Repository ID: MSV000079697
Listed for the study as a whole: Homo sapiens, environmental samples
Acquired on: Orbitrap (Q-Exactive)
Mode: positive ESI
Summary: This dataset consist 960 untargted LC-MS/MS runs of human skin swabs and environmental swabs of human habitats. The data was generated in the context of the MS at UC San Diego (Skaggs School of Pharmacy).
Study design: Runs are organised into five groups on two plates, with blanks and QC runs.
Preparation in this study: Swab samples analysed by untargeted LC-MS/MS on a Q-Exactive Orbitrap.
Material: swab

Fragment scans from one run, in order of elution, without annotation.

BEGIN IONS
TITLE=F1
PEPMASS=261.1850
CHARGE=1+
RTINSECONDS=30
87.0452 5
149.0234 71
179.0517 5
200.0468 6
205.1230 6
230.9801 6
261.1845 100
END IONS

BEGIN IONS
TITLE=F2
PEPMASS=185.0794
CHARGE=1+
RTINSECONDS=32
81.0704 20
83.0497 14
84.0450 14
84.0814 21
84.9603 15
85.0654 23
86.0970 31
93.0704 17
95.0496 20
97.0652 20
99.0444 41
107.0858 17
109.0650 27
111.0444 14
111.0809 17
112.0760 14
113.9640 37
115.0869 17
117.9799 21
121.0650 14
124.1122 17
125.0599 41
125.0961 17
129.1022 22
131.9742 20
139.0758 15
140.0706 29
140.1070 16
141.0548 26
142.0863 13
145.0389 16
153.0546 37
167.0700 18
167.1062 14
175.0476 14
185.0788 100
END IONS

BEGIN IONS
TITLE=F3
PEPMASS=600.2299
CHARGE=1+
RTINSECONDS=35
103.0547 3
120.0810 100
121.0844 8
131.0493 3
149.0598 2
166.0863 92
167.0897 10
210.0502 2
END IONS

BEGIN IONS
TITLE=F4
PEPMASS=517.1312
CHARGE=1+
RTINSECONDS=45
84.0458 3
84.0818 3
141.0766 3
215.0610 2
220.8608 3
224.0819 4
310.7249 3
501.1997 3
517.1315 100
END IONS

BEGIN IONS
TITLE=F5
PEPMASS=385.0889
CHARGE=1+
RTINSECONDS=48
84.0458 4
84.0817 5
85.0298 4
86.0978 5
89.0477 4
97.0292 5
110.0726 4
115.0879 4
116.0723 4
120.0823 18
136.0630 4
140.0704 20
157.1095 4
162.0793 6
172.0964 4
183.1510 4
184.0747 5
184.2154 4
185.0500 4
187.0296 8
192.0523 4
199.0966 6
205.0410 6
207.1126 8
215.0601 5
224.1302 7
229.0412 17
234.0650 6
234.1267 4
247.0524 6
252.0726 100
253.0797 19
254.0808 4
261.1342 7
272.1767 5
286.1540 8
END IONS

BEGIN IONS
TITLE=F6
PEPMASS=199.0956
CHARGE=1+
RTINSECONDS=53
79.0550 8
81.0704 9
83.0497 9
85.0290 7
85.0654 7
93.0704 35
95.0496 69
95.0859 15
97.0653 28
99.0445 62
99.0809 16
107.0858 16
109.0652 29
111.0444 20
111.0807 21
113.0601 7
121.0651 25
123.0443 63
123.0805 15
125.0599 18
125.0965 7
127.0755 10
135.0805 45
137.0600 11
139.0754 100
140.0472 11
140.0789 11
141.0548 11
141.0910 11
153.0913 26
155.0703 18
163.0753 38
165.0911 11
181.0854 42
183.1037 12
199.0942 58
END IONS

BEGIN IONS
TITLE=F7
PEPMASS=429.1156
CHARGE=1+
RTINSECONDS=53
86.0976 7
95.0500 4
110.0722 9
123.0450 5
140.0681 62
167.0703 15
176.0838 5
181.0515 17
203.1046 8
209.0807 4
221.1056 9
225.1114 6
231.0553 7
249.1010 8
429.1147 100
END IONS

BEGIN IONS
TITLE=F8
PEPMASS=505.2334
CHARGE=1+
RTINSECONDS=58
90.8816 1
123.0449 2
125.0975 4
143.1082 5
175.0388 2
185.0147 11
199.0662 2
203.0227 51
204.0274 2
215.0390 2
217.0762 2
221.0332 22
249.1573 7
251.1037 2
253.1183 1
327.1117 28
328.1143 7
339.1281 1
341.2849 1
344.0011 2
345.0819 4
345.1218 100
346.1255 19
347.1313 4
END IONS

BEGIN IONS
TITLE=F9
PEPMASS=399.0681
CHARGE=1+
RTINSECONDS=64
85.0296 15
86.0977 7
103.0400 8
104.1083 7
110.0729 16
111.0451 5
116.0715 12
118.0870 5
120.0828 4
121.0405 4
127.0406 16
129.0562 7
140.0682 100
145.0506 8
147.0660 8
156.0787 4
158.0934 6
163.0612 8
175.1193 6
181.0718 33
183.1151 15
184.0748 13
203.0251 4
229.1200 13
257.0840 4
259.0536 5
285.0769 12
303.0886 5
END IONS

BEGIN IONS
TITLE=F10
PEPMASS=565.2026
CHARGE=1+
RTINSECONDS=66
118.0653 2
132.0811 1
144.0808 3
146.0600 20
147.0635 2
159.0916 3
170.0597 1
188.0705 100
189.0739 15
205.0970 29
206.1006 4
END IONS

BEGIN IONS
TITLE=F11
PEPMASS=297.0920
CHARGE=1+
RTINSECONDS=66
83.0504 1
103.0404 1
107.0094 1
114.0916 19
116.0722 1
121.0249 1
121.0411 1
123.0436 1
131.0089 1
133.0877 1
136.0633 2
139.0517 1
164.0953 2
165.0524 2
177.0885 13
178.0919 2
183.0994 2
193.0479 1
195.0607 3
207.1253 1
209.0795 1
229.1042 2
237.1235 3
239.0910 1
239.1255 4
253.1057 1
253.1320 2
257.1037 1
265.0060 2
279.0900 1
279.1359 2
281.1408 1
297.0925 100
END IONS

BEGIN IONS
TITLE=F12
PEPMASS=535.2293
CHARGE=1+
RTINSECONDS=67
118.0652 2
132.0809 2
144.0809 3
146.0601 17
147.0638 2
159.0915 2
181.0720 1
188.0706 100
189.0740 13
198.0869 3
205.0971 34
206.1004 5
END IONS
